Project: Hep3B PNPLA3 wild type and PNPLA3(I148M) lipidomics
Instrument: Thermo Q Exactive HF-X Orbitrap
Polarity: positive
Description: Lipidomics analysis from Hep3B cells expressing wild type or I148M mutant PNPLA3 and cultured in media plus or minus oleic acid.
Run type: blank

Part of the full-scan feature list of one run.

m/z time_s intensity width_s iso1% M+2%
451.451 707 1.2e5 55 - -
558.422 707 1.1e5 27 - -
748.538 707 9.7e4 25 - -
302.196 707 9.3e4 57 - -
413.324 707 8.2e4 24 - -
300.253 707 7.7e4 18 - -
227.128 707 7.7e4 9 - -
229.674 708 1.3e5 11 - -
879.645 708 8.1e4 16 - -
477.478 709 1.4e5 114 - -
377.303 709 9.3e4 14 - -
224.186 710 8.1e4 13 - -
287.147 710 9.1e4 18 - -
430.914 711 8.7e4 9 - -
216.196 712 1.1e5 71 - -
468.478 712 1.0e5 42 - -
316.248 712 8.8e4 69 - -
261.066 712 8.6e4 6 - -
371.228 713 1.5e5 11 - -
528.411 713 1.0e5 41 - -
226.012 713 1.0e5 21 - -
271.169 713 9.1e4 19 - -
389.251 713 7.9e4 6 - -
247.093 713 7.8e4 25 - -
319.284 713 7.6e4 63 - -
498.400 714 9.4e4 14 - -
341.316 715 1.0e5 170 - -
675.623 717 9.9e4 21 - -
272.258 718 9.3e4 86 - -
288.217 718 7.8e4 25 - -
487.361 718 7.7e4 23 - -
309.227 719 9.6e4 80 - -
648.649 719 9.2e4 35 - -
801.727 719 9.1e4 27 - -
428.385 719 8.8e4 19 - -
316.212 719 8.3e4 16 - -
719.612 719 7.6e4 8 - -
291.272 720 9.4e4 12 - -
342.300 720 8.7e4 18 - -
294.243 720 7.8e4 15 - -
210.112 720 1.0e5 25 - -
726.611 720 9.9e4 110 - -
233.153 720 8.6e4 45 - -
241.216 720 8.3e4 26 - -
229.105 720 7.5e4 9 - -
448.337 721 1.3e5 95 - -
425.366 722 9.3e4 46 - -
441.330 722 8.8e4 13 - -
231.120 724 7.9e4 9 - -
492.365 725 1.2e5 40 - -
321.240 725 9.7e4 128 - -
558.447 725 9.4e4 14 - -
283.263 725 8.2e4 61 - -
620.582 726 1.8e5 26 55 -
732.660 726 1.4e5 73 - -
311.294 726 1.0e5 9 - -
638.607 728 1.0e5 12 - -
285.206 728 8.3e4 19 - -
354.285 728 7.9e4 5 - -
294.227 729 8.0e4 30 - -
325.272 729 8.3e4 60 - -
286.201 730 7.7e4 23 - -
371.315 731 9.0e4 5 - -
984.877 731 8.9e4 14 - -
701.691 731 8.0e4 6 - -
675.623 731 7.7e4 13 - -
267.159 731 7.5e4 8 - -
786.744 732 1.1e5 14 - -
377.303 732 7.6e4 22 - -
337.104 732 7.5e4 6 - -
252.909 733 9.8e4 35 - -
748.570 733 9.6e4 29 - -
224.186 733 8.5e4 35 - -
498.400 733 8.2e4 14 - -
255.232 733 7.9e4 23 - -
772.729 734 1.2e5 11 70 -
771.708 734 1.2e5 19 - -
309.205 734 8.3e4 7 - -
848.272 734 8.3e4 4 - -
849.272 734 7.8e4 6 - -
748.539 734 7.7e4 15 - -
233.078 735 1.7e5 408 - -
299.110 735 8.8e4 71 - -
879.645 735 8.4e4 29 - -
508.996 735 8.3e4 5 - -
646.633 735 7.6e4 10 - -
751.609 736 1.7e5 10 45 -
609.340 736 8.0e4 23 - -
429.319 736 7.8e4 25 - -
517.256 737 1.9e5 82 - -
786.708 737 1.4e5 23 72 -
204.123 737 8.4e4 51 - -
711.641 738 1.1e5 11 - -
719.610 738 1.0e5 31 - -
652.411 738 9.0e4 19 - -
492.364 738 1.0e5 43 - -
260.186 738 9.2e4 69 - -
418.880 738 8.9e4 11 - -
678.624 739 1.0e5 23 - -
337.104 740 8.5e4 19 - -
970.862 740 7.6e4 4 - -
248.124 740 7.6e4 8 - -
737.724 741 1.3e5 12 - -
464.357 741 9.9e4 74 - -
261.066 741 8.5e4 47 - -
218.108 741 8.2e4 49 - -
518.259 741 8.2e4 17 - -
255.158 742 9.3e4 11 - -
377.326 742 8.4e4 14 - -
444.186 742 8.1e4 11 - -
1003.840 742 7.9e4 6 - -
274.165 742 7.8e4 25 - -
775.711 743 1.1e5 74 - -
305.268 743 8.3e4 46 - -
291.272 744 9.1e4 45 - -
441.330 744 8.2e4 6 - -
329.193 744 8.0e4 6 - -
518.514 745 1.2e5 24 - -
413.324 745 8.0e4 13 - -
266.139 745 7.7e4 28 - -
247.105 746 1.0e5 25 - -
528.411 747 9.4e4 38 - -
316.212 748 8.3e4 18 - -
213.087 749 1.9e5 91 - -
760.668 750 1.9e5 48 - -
229.105 750 9.5e4 25 - -
428.385 750 8.3e4 13 - -
409.198 751 1.4e5 74 - -
415.211 751 1.4e5 102 - -
303.309 751 9.5e4 114 - -
207.159 751 9.3e4 26 - -
430.914 751 9.3e4 38 - -
342.300 751 9.0e4 4 - -
452.358 751 9.0e4 32 - -
216.123 751 8.3e4 23 - -
293.210 751 8.1e4 23 - -
377.303 751 8.1e4 26 - -
349.271 751 7.7e4 7 - -
239.127 752 9.2e4 23 - -
200.096 753 8.1e4 37 - -
815.779 754 9.8e4 30 - -
801.727 754 9.6e4 16 - -
331.217 756 1.0e5 25 - -
702.413 756 8.8e4 14 - -
210.112 757 1.0e5 23 - -
710.518 757 8.7e4 13 - -
265.216 757 8.0e4 36 - -
279.093 757 1.9e5 122 - -
253.180 757 8.4e4 16 - -
231.120 757 8.1e4 41 - -
740.701 757 7.6e4 8 - -
229.143 757 7.6e4 12 - -
330.300 758 8.5e4 30 - -
271.169 758 8.4e4 6 - -
498.400 759 9.3e4 32 - -
560.471 760 7.6e4 11 - -
553.368 761 1.4e5 14 - -
577.562 761 1.1e5 31 - -
516.416 761 1.0e5 8 - -
684.661 762 1.2e5 83 - -
287.147 762 9.2e4 56 - -
428.385 762 9.1e4 18 - -
248.124 763 8.7e4 18 - -
430.913 764 9.2e4 15 - -
430.364 764 7.9e4 13 - -
515.413 765 1.8e5 16 - -
551.240 766 1.7e5 88 - -
559.450 766 1.2e5 15 - -
372.347 766 8.7e4 57 - -
211.169 766 8.6e4 10 - -
246.133 766 8.6e4 8 - -
281.295 766 1.9e5 23 - -
546.285 766 1.3e5 29 - -
257.136 766 1.1e5 21 - -
233.153 766 1.1e5 34 - -
744.643 766 1.0e5 17 - -
348.202 766 9.8e4 61 - -
719.611 766 8.5e4 7 - -
337.104 766 8.5e4 8 - -
299.222 766 8.1e4 5 - -
383.204 766 8.1e4 5 - -
288.217 766 8.0e4 13 - -
701.691 766 8.0e4 30 - -
830.770 767 1.6e5 91 - -
518.259 767 9.3e4 19 - -
739.703 768 1.3e5 100 - -
283.282 768 1.0e5 49 - -
801.726 768 9.9e4 13 - -
349.271 768 9.8e4 15 - -
288.180 768 8.2e4 8 - -
741.578 769 1.4e5 114 - -
583.597 770 1.3e5 14 - -
448.337 770 1.2e5 12 - -
358.295 770 9.3e4 83 - -
465.466 770 8.7e4 6 - -
425.366 770 8.1e4 21 - -
558.422 771 1.0e5 30 - -
227.128 771 8.8e4 19 - -
210.112 771 8.1e4 6 - -
293.210 772 1.0e5 4 - -
351.099 772 1.0e5 80 - -
218.139 772 1.0e5 59 - -
281.173 772 9.6e4 75 - -
271.190 773 9.9e4 9 - -
596.609 774 1.3e5 10 - -
261.110 775 1.7e5 86 - -
223.169 775 1.4e5 49 - -
313.236 775 1.2e5 15 - -
294.243 775 1.1e5 46 - -
748.570 775 1.0e5 15 - -
251.200 776 1.9e5 27 - -
246.222 776 1.4e5 7 - -
241.180 776 1.3e5 79 - -
279.158 776 1.1e5 234 - -
609.593 777 2.0e5 13 - -
685.659 777 1.7e5 6 - -
302.792 777 1.6e5 9 - -
1102.968 777 1.5e5 5 - -
258.206 777 1.5e5 21 - -
726.657 777 1.1e5 32 - -
786.600 777 1.0e5 18 - -
595.523 778 1.4e5 81 - -
228.073 778 1.4e5 49 - -
246.215 778 1.3e5 9 - -
1099.977 778 1.2e5 7 - -
221.154 778 1.2e5 71 - -
540.410 778 1.2e5 40 - -
425.366 778 1.0e5 14 - -
630.478 779 1.6e5 27 - -
470.350 779 1.4e5 48 - -
1175.337 779 1.4e5 4 - -
213.004 779 1.3e5 16 - -
452.357 779 1.3e5 8 - -
230.139 779 1.2e5 23 - -
685.203 779 1.2e5 52 - -
305.157 779 1.2e5 20 - -
253.180 779 1.0e5 51 - -
308.279 779 9.1e4 23 - -
399.308 780 1.2e5 97 - -
362.926 780 1.1e5 111 - -
492.884 781 1.2e5 21 - -
309.227 781 1.2e5 12 - -
674.504 781 1.2e5 115 - -
207.159 781 1.1e5 4 - -
200.096 781 1.0e5 64 - -
266.138 781 9.6e4 6 - -
237.185 782 1.6e5 70 - -
316.284 782 1.6e5 36 - -
660.488 782 9.4e4 38 - -
226.012 783 1.6e5 268 - -
213.148 784 1.2e5 162 - -
283.263 784 1.2e5 28 - -
327.251 784 9.6e4 16 - -
211.169 784 9.5e4 17 - -
528.411 784 9.5e4 13 - -
372.347 784 8.6e4 9 - -
348.201 784 7.7e4 14 - -
582.574 784 1.4e5 13 - -
821.191 784 1.0e5 7 - -
240.180 784 8.7e4 10 - -
602.474 785 7.9e4 16 - -
727.466 786 1.2e5 20 - -
684.661 786 1.0e5 25 - -
316.002 786 8.7e4 15 - -
283.282 787 1.0e5 19 - -
371.227 787 9.5e4 19 - -
576.556 787 8.9e4 9 - -
464.357 787 8.1e4 5 - -
642.603 788 1.3e5 13 - -
291.272 789 9.6e4 35 - -
300.253 789 8.7e4 12 - -
626.580 789 8.2e4 10 - -
325.272 789 8.0e4 25 - -
319.284 789 7.8e4 17 - -
218.108 790 9.4e4 32 - -
1005.795 790 7.8e4 8 - -
284.295 791 8.8e4 6 - -
305.268 791 8.2e4 18 - -
648.562 792 1.4e5 9 - -
679.432 792 1.2e5 18 - -
670.619 792 1.1e5 15 - -
418.332 792 9.1e4 8 - -
652.411 792 8.7e4 20 - -
204.123 792 8.7e4 5 - -
625.576 793 1.8e5 11 - -
609.339 793 8.8e4 12 - -
702.413 793 8.6e4 7 - -
694.496 794 1.8e5 24 47 -
281.173 794 1.2e5 73 - -
586.452 794 1.2e5 95 - -
270.243 794 1.1e5 90 - -
341.316 794 1.0e5 72 - -
496.385 794 9.3e4 18 - -
258.170 794 8.9e4 19 - -
498.400 794 8.7e4 11 - -
447.344 794 8.2e4 8 - -
272.258 794 8.1e4 22 - -
699.451 795 9.2e4 8 - -
279.158 795 8.8e4 9 - -
694.691 795 8.2e4 7 - -
1006.921 795 8.0e4 8 - -
727.642 796 1.1e5 17 - -
213.005 796 9.1e4 6 - -
540.411 796 9.0e4 67 - -
1031.938 796 8.6e4 5 - -
763.561 796 7.7e4 11 - -
266.138 798 9.3e4 12 - -
349.271 798 7.8e4 18 - -
678.473 799 1.4e5 19 - -
549.481 799 1.1e5 39 - -
241.216 799 1.1e5 38 - -
701.691 799 8.7e4 6 - -
537.395 799 8.0e4 6 - -
358.295 799 9.4e4 31 - -
587.550 799 8.6e4 5 - -
558.422 800 8.8e4 12 - -
348.201 800 8.0e4 7 - -
564.536 800 7.9e4 12 - -
258.206 801 1.0e5 76 - -
207.159 801 1.0e5 32 - -
256.154 801 9.1e4 8 - -
923.290 802 1.1e5 5 - -
302.232 802 1.0e5 28 - -
418.880 802 7.6e4 12 - -
984.817 803 9.3e4 5 - -
260.186 803 9.1e4 23 - -
1005.918 803 8.5e4 5 - -
351.329 803 8.3e4 7 - -
302.791 803 8.1e4 14 - -
281.211 803 8.1e4 13 - -
271.190 803 7.9e4 11 - -
532.530 804 1.5e5 14 - -
218.139 804 1.0e5 17 - -
447.344 804 1.0e5 5 - -
377.303 804 8.8e4 17 - -
272.185 804 8.8e4 11 - -
567.492 804 8.3e4 14 - -
204.123 804 8.0e4 12 - -
337.105 804 7.5e4 12 - -
224.149 804 7.5e4 9 - -
498.901 805 8.7e4 8 - -
227.128 805 8.6e4 13 - -
590.571 806 1.7e5 26 - -
864.625 806 1.3e5 160 - -
831.774 806 1.2e5 27 - -
572.437 806 1.2e5 82 - -
413.324 806 1.0e5 17 - -
305.157 806 9.8e4 9 - -
689.640 806 9.7e4 5 - -
718.530 806 8.1e4 6 - -
248.124 806 8.0e4 11 - -
286.201 806 7.7e4 8 - -
300.253 807 8.9e4 62 - -
961.890 807 8.5e4 12 - -
327.289 807 7.9e4 10 - -
658.478 807 7.8e4 5 - -
484.384 807 7.8e4 15 - -
577.565 807 7.6e4 8 - -
680.638 808 1.2e5 34 - -
719.610 808 1.1e5 32 - -
371.315 808 1.0e5 25 - -
695.644 808 9.8e4 47 - -
498.400 808 9.2e4 13 - -
430.914 808 8.7e4 22 - -
470.350 808 8.7e4 4 - -
271.169 808 8.4e4 16 - -
602.474 809 9.7e4 12 - -
428.385 809 8.7e4 8 - -
686.662 809 7.7e4 37 - -
457.272 810 1.2e5 99 - -
283.282 810 1.1e5 18 - -
303.308 810 9.6e4 27 - -
537.395 810 8.8e4 7 - -
377.326 810 8.2e4 7 - -
508.996 810 1.1e5 37 - -
751.633 810 1.1e5 65 - -
371.227 810 9.5e4 22 - -
224.185 810 9.0e4 19 - -
587.551 810 9.0e4 11 - -
690.527 810 8.4e4 6 - -
429.318 810 8.3e4 4 - -
704.513 812 9.0e4 15 - -
265.216 813 9.1e4 21 - -
1003.840 813 8.5e4 10 - -
997.891 814 1.5e5 8 - -
214.485 814 1.4e5 15 - -
305.268 814 1.0e5 32 - -
258.170 814 9.7e4 13 - -
304.175 814 9.2e4 54 - -
748.570 814 9.1e4 14 - -
425.366 815 1.0e5 20 - -
575.491 815 9.8e4 12 - -
288.217 815 9.2e4 12 - -
299.258 815 9.2e4 27 - -
280.263 815 8.4e4 13 - -
239.128 815 8.1e4 24 - -
1056.964 816 1.0e5 12 - -
630.505 817 9.4e4 21 - -
302.269 818 1.1e5 46 - -
285.169 818 9.9e4 15 - -
